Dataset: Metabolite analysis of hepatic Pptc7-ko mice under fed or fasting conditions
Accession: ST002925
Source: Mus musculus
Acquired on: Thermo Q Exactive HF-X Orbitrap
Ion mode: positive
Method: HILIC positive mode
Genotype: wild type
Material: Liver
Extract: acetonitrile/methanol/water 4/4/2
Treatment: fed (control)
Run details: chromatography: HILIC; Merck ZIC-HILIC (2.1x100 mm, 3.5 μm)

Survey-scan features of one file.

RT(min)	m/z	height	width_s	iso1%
0.04	118.087	9.7e5	28	-
0.04	130.086	2.7e5	27	-
0.05	123.055	9.7e5	28	-
0.05	147.076	2.2e5	26	-
0.08	701.409	1.3e6	27	-
0.08	164.967	3.1e5	27	-
0.09	125.071	5.7e5	27	-
0.10	128.107	5.4e5	28	-
0.11	132.102	3.3e5	28	-
0.12	146.019	1.8e6	28	-
0.12	141.913	2.8e5	27	-
0.13	146.118	2.4e5	28	-
0.15	158.096	3.5e5	28	-
0.18	142.123	4.7e5	28	-
0.19	123.941	2.1e6	26	-
0.20	136.048	4.2e5	26	-
0.20	143.082	3.5e5	27	-
0.20	129.102	2.1e5	26	-
0.30	104.107	1.8e6	34	-
0.30	702.413	6.0e5	26	-
0.30	318.300	5.2e5	27	26
0.30	165.113	4.2e5	27	-
0.30	190.020	2.3e5	25	-
0.31	139.915	1.9e6	29	-
0.31	721.507	9.8e5	28	-
0.31	136.940	7.6e5	28	-
0.32	148.993	2.5e6	25	-
0.32	233.971	3.3e5	24	-
0.41	694.496	7.2e5	27	48
0.42	475.297	2.7e6	3	-
0.42	708.512	1.1e6	28	49
0.42	492.324	8.2e5	4	-
0.44	369.351	1.5e6	2	-
0.45	364.342	2.6e6	3	-
0.45	444.299	2.6e6	2	-
0.45	682.540	2.4e6	2	-
0.45	684.555	1.8e6	2	44
0.45	872.769	1.5e6	3	56
0.45	920.770	1.3e6	3	64
0.45	874.784	1.3e6	3	49
